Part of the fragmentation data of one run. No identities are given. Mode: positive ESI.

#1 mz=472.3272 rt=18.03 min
121.0679 : 1
133.0907 : 4
165.0916 : 5
233.1908 : 4
315.1781 : 22
351.9139 : 6
427.3026 : 3
472.3312 : 100

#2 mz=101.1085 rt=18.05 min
55.0565 : 7
56.0596 : 14
59.0623 : 36
59.0761 : 6
82.9995 : 3
83.0869 : 2
84.0908 : 16
101.1098 : 100

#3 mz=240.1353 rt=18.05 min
73.0276 : 11
85.0387 : 13
89.0624 : 5
127.0869 : 35
195.1185 : 15
195.1317 : 25
198.0859 : 7
223.1257 : 84
240.1357 : 100

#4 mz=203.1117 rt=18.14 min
82.9994 : 52
101.0105 : 65
143.0216 : 40
143.0330 : 9
143.0542 : 100
161.0974 : 5

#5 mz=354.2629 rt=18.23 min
88.1144 : 85
98.9763 : 19
276.9418 : 32
292.9291 : 100

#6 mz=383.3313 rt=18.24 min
112.9219 : 10
130.9327 : 34
172.9796 : 21
174.9225 : 18
216.9646 : 14
218.9479 : 35
234.9799 : 10
256.9700 : 24
257.0022 : 12
263.0272 : 23
271.1521 : 8
322.9911 : 100
338.9984 : 23
383.3352 : 97

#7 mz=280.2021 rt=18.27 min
98.9762 : 100
99.9794 : 24
113.0589 : 5
150.0246 : 5
158.9977 : 32
159.0328 : 43
159.9996 : 25
160.0366 : 34
202.0579 : 12
219.0567 : 5
219.0929 : 7
220.0588 : 20
220.0932 : 18
280.1992 : 10

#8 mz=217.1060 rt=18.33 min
98.9768 : 42
157.0172 : 21
158.0155 : 4
217.1046 : 100

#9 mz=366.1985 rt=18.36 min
88.1124 : 16
98.9762 : 6
156.9662 : 8
200.0204 : 9
201.9403 : 6
220.9570 : 6
245.9775 : 16
279.0958 : 100

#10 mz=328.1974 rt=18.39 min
73.0331 : 10
78.0423 : 10
98.9842 : 54
98.9934 : 15
133.0842 : 18
174.9944 : 35
251.9990 : 24
283.1728 : 67
293.1550 : 26
311.1624 : 22
311.1798 : 20
328.1999 : 100

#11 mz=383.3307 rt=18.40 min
112.9230 : 16
130.9328 : 27
172.9809 : 24
174.9187 : 11
216.9692 : 11
218.9463 : 24
234.9778 : 10
256.9584 : 14
263.0247 : 9
271.1578 : 11
322.9590 : 14
322.9899 : 100
339.0087 : 20
383.3300 : 68

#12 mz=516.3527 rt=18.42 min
359.2008 : 10
456.0334 : 2
471.3292 : 12
516.3597 : 100

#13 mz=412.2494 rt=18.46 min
88.1130 : 12
100.1137 : 37
186.9443 : 7
193.9227 : 13
262.9745 : 8
263.9276 : 8
274.9198 : 8
289.8658 : 9
289.9963 : 10
291.9572 : 11
307.9938 : 13
351.9051 : 12
352.0042 : 14
412.2478 : 100

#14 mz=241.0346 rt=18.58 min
157.1395 : 3
180.9795 : 100
181.0166 : 6

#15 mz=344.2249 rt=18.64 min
98.9851 : 36
152.0640 : 6
174.9921 : 26
215.0263 : 6
250.9991 : 26
327.0090 : 80
327.0782 : 100
327.2043 : 4

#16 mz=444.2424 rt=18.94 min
130.9307 : 9
165.0932 : 11
175.9180 : 18
217.9640 : 18
219.9084 : 15
277.2131 : 12
279.9618 : 11
315.1824 : 56
323.9608 : 15
340.0062 : 14
383.9972 : 18
427.3046 : 100
427.3767 : 24
444.2451 : 37

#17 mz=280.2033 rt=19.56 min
98.9764 : 100
99.9801 : 26
150.0265 : 11
158.9962 : 35
159.0325 : 54
160.0003 : 28
160.0363 : 46
201.0487 : 7
202.0490 : 16
219.0903 : 6
220.0581 : 16
220.0948 : 22
238.1573 : 9
280.2053 : 10

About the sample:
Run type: pooled QC
Method: QTOF positive mode
Project: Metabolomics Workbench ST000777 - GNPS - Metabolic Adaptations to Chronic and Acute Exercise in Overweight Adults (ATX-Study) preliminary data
